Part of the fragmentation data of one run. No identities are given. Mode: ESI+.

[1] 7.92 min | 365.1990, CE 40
351.184:999 347.258:675 333.174:636 165.094:163 352.187:97 319.213:92 319.264:70 215.955:67 334.177:66 348.260:59 56.967:57 56.964:52 152.086:50 123.083:47

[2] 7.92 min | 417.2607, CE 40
385.272:999 385.167:234 300.958:190 389.189:149 90.977:140 88.034:94 123.044:93 56.965:91 250.763:87 227.761:83 51.059:79

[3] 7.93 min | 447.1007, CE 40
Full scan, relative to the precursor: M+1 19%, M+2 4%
311.126:999 142.938:294 379.113:209 90.977:70 312.129:36

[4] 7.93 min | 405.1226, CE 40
387.250:999 373.097:102 222.919:91 214.229:42 391.107:34 388.254:31

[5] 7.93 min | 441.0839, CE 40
311.126:999 142.938:307 226.891:114 244.902:110 214.972:79 312.128:52 214.945:44 441.085:42 381.281:34

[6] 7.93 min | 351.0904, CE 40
351.090:999 90.977:360 337.203:336 319.191:270 282.904:191 56.965:72 215.258:71 62.982:65 220.935:54 333.174:45 218.869:35 215.216:34 300.914:32 300.955:31

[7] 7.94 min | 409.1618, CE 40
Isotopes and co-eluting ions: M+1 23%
409.162:999 341.206:239 214.262:46 323.195:22 342.210:20 90.977:19 300.966:16 335.189:16 62.982:13 83.086:11 317.179:11 95.086:9 69.071:9 81.070:8

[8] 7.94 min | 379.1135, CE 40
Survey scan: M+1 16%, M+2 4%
311.126:999 142.939:277 312.129:71

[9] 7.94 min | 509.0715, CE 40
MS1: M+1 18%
311.126:999 142.938:364 441.084:360 90.977:82 509.072:74 244.901:52 226.891:51 294.878:32

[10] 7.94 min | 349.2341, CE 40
335.189:999 317.177:478 349.233:353 56.965:135 110.976:107 336.192:106 128.986:62 318.179:47 97.968:32

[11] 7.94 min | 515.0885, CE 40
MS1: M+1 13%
311.126:999 379.114:533 142.939:286 90.977:135 447.101:112 300.954:73 379.061:39 351.181:37 401.158:37 447.161:33 483.304:31

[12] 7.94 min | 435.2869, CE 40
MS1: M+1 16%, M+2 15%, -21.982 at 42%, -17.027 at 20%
214.982:999 421.225:567 300.973:339 403.217:121 385.164:118 90.977:109 95.086:97 319.192:91 256.896:87 304.709:85 393.145:80 154.937:74 53.026:69

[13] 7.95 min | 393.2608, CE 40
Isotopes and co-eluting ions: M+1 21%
393.260:999 300.977:7 377.759:5

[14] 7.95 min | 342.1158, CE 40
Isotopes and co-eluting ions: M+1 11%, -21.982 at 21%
342.116:999 311.126:468 142.939:102 311.187:79 329.200:72 324.200:44 62.982:42 300.954:29 293.179:27 325.213:16 181.050:14

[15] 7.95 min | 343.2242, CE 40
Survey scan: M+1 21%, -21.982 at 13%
311.126:999 343.223:501 142.938:272 311.188:263 329.200:260 312.130:84 325.212:83 293.179:74 56.965:48

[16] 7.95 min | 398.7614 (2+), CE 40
319.194:999 478.329:917 337.205:732 86.097:488 163.015:240 215.207:219 479.331:197 125.000:195 320.198:182 262.923:176 56.966:170 338.209:169 64.978:146 339.222:113

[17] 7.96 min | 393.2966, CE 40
214.619:999 300.965:403

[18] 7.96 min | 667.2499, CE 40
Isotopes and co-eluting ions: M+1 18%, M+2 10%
311.126:999 214.095:725 599.263:645 142.939:470 214.069:239 300.947:176 521.720:71 600.266:71 80.966:63 162.917:52

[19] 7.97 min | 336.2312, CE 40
192.100:999 172.943:685 154.932:528 56.966:429 136.922:285 190.953:240 206.116:203 323.120:175 215.824:126 318.243:73 94.027:59 186.959:58 64.978:54 300.960:48

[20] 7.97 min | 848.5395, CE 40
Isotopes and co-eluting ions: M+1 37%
780.548:999 216.755:960 146.982:672 300.972:396 721.476:316 86.097:276 97.072:180 96.911:179 193.093:166

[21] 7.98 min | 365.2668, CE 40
365.270:999 351.184:359 333.174:290 347.258:177 56.966:61 165.091:52 203.054:50 352.187:43 348.263:31 334.179:27 300.954:25 185.044:21 319.264:20 239.096:20

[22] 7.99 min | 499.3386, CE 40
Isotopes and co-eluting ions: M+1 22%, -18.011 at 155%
499.341:999 226.951:418 90.977:370 215.817:173 158.964:164 311.128:47 455.352:35 300.983:33 274.907:31 300.944:30 226.975:24 481.330:23 80.948:23 256.896:21

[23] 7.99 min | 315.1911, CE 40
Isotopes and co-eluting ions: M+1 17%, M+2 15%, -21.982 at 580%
315.191:999 301.060:63 282.906:23 62.982:18 232.928:15 84.960:15 300.957:14 268.998:10 285.032:10 250.940:9 158.928:9 282.994:7 135.116:6 107.052:6

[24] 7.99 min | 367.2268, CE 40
335.189:999 213.819:503 353.200:335 317.179:301 349.213:274 336.190:127 300.948:90 110.975:66 56.965:66 81.070:64 300.990:53 354.234:48 90.977:47 128.985:47

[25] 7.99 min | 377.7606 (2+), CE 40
57.071:999 377.760:868 71.086:589 111.044:404 85.102:316 309.205:132 214.891:116 221.633:70 283.194:69 56.965:61 98.975:61 310.210:56 81.070:46 140.024:46

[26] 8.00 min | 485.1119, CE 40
123.044:999 485.113:746 149.060:137 300.975:97 125.060:87 163.075:52 95.085:46 137.059:45 67.055:45 81.070:40 361.269:38 57.070:35 53.926:33 53.923:31

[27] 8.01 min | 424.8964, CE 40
365.193:999 90.977:996 288.922:740 220.934:532 215.168:366 281.135:321 207.062:146 165.091:103 309.130:92 369.153:64 300.945:59 327.141:55

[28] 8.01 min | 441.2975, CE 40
311.126:999 441.300:844 142.939:330 215.253:215 226.891:126 244.901:121 312.130:87 90.977:51 300.978:49 69.071:39 83.086:39 109.101:33 93.070:31 105.070:30

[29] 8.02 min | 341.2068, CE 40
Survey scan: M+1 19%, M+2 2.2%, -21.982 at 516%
341.206:999 327.184:106 323.196:96 309.173:71 62.982:67 155.038:19 90.977:16 173.048:13 296.295:12 324.198:12 56.965:10 328.188:10 310.172:8 300.965:8

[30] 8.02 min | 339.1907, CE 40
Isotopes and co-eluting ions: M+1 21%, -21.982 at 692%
339.191:999 321.182:15 62.982:12 56.965:11 300.961:9 283.148:8 69.071:7 55.055:7 81.071:6 57.071:5

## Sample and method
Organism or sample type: Triticum aestivum
Acquired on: Thermo Q Exactive HF-X Orbitrap
This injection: material: grain; extract: 80% methanol; strain: Zhoumai 22; method: positive polarity, C18; cultivar: ZM22; sample source: wheat grains
Project: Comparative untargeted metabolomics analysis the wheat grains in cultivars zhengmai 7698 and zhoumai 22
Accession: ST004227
